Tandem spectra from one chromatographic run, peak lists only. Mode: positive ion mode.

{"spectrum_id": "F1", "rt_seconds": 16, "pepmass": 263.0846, "peakList": {"80.9472": 16, "82.9435": 11, "203.0520": 100, "204.0572": 7, "221.0609": 4}}

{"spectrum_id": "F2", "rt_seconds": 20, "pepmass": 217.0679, "peakList": {"84.9606": 1, "85.0295": 3, "88.9440": 3, "101.0002": 3, "118.9887": 2, "130.0469": 3, "159.0280": 2, "159.0732": 2, "165.0077": 4, "186.0871": 3, "187.9681": 1, "191.0273": 3, "193.0023": 7, "194.9618": 2, "206.0246": 2, "207.0167": 2, "211.0025": 2, "217.0673": 100}}

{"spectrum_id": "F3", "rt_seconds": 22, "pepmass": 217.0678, "peakList": {"84.0786": 7, "84.9601": 7, "85.0290": 53, "100.9913": 5, "143.9916": 3, "146.9975": 7, "157.0208": 5, "159.0634": 20, "165.0097": 7, "172.0237": 10, "182.0221": 11, "192.9752": 10, "193.0007": 26, "194.0089": 8, "197.9399": 7, "211.0181": 13, "214.1994": 7, "217.0707": 100}}

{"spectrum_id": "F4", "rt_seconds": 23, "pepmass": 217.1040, "peakList": {"84.9562": 4, "85.0292": 6, "88.9512": 3, "95.0175": 5, "113.0690": 5, "127.0370": 5, "154.9446": 6, "155.1176": 4, "159.0689": 5, "165.0097": 9, "170.1152": 6, "174.9946": 11, "190.9570": 4, "192.8758": 6, "193.0036": 11, "193.9947": 5, "211.0168": 5, "217.1051": 100}}

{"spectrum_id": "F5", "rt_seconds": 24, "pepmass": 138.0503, "peakList": {"79.0195": 53, "98.9847": 23, "119.0325": 37, "138.0525": 100}}

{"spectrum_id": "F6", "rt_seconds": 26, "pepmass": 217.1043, "peakList": {"81.9285": 9, "84.9581": 5, "119.9327": 6, "128.0722": 5, "130.0583": 4, "132.9922": 6, "133.9268": 5, "134.9545": 8, "146.9946": 5, "147.9702": 6, "166.0179": 7, "170.1155": 8, "174.9942": 12, "183.0182": 5, "188.9848": 10, "192.9991": 28, "211.0095": 22, "217.1030": 100}}

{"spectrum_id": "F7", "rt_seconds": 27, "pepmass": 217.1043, "peakList": {"84.9961": 5, "85.0266": 6, "100.9932": 4, "115.0357": 4, "128.0693": 12, "134.9567": 4, "143.9984": 8, "159.0557": 6, "160.1916": 5, "165.0048": 12, "174.9899": 9, "178.0222": 5, "193.0010": 14, "193.0301": 5, "194.9828": 11, "211.0095": 7, "215.0814": 5, "217.1042": 100}}

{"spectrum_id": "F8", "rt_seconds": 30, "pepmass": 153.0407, "peakList": {"90.9453": 10, "153.0398": 100}}

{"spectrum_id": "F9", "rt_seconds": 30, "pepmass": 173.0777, "peakList": {"84.9603": 31, "86.0916": 8, "106.0121": 11, "113.9266": 7, "116.9642": 6, "131.9781": 12, "132.0035": 8, "132.1079": 8, "140.9560": 3, "143.9953": 12, "150.0163": 12, "155.9756": 7, "156.9765": 7, "173.0772": 100}}

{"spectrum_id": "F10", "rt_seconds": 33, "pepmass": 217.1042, "peakList": {"85.0261": 5, "141.0144": 13, "142.0194": 6, "142.0820": 4, "143.9976": 5, "144.1040": 4, "146.9973": 5, "147.0233": 5, "156.9853": 5, "174.0614": 4, "174.9650": 11, "177.0072": 5, "180.1804": 5, "188.0607": 7, "193.0204": 6, "211.0089": 10, "211.0442": 6, "217.1041": 100}}

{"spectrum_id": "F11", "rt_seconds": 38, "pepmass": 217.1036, "peakList": {"85.0306": 3, "107.0188": 4, "107.0842": 3, "128.0694": 6, "147.9906": 4, "152.9510": 3, "157.0052": 3, "170.1174": 6, "177.0097": 7, "181.9874": 3, "192.0011": 3, "193.9962": 3, "194.9959": 3, "199.0698": 4, "199.1704": 4, "206.0600": 3, "206.9441": 4, "217.1043": 100}}

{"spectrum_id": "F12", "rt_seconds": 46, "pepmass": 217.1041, "peakList": {"85.0268": 5, "115.0331": 3, "121.0328": 3, "128.0632": 3, "143.9965": 2, "152.9574": 2, "154.2001": 2, "162.0070": 2, "166.0317": 2, "167.0248": 2, "170.9614": 2, "175.9724": 2, "182.1237": 2, "190.0054": 5, "193.0033": 4, "194.9402": 4, "195.9510": 3, "217.1039": 100}}

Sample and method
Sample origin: Mus musculus
Mass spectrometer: Bruker impact HD (Q-TOF)
Preparation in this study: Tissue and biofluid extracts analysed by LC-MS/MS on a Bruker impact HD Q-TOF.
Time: embryonic day 17.5
Data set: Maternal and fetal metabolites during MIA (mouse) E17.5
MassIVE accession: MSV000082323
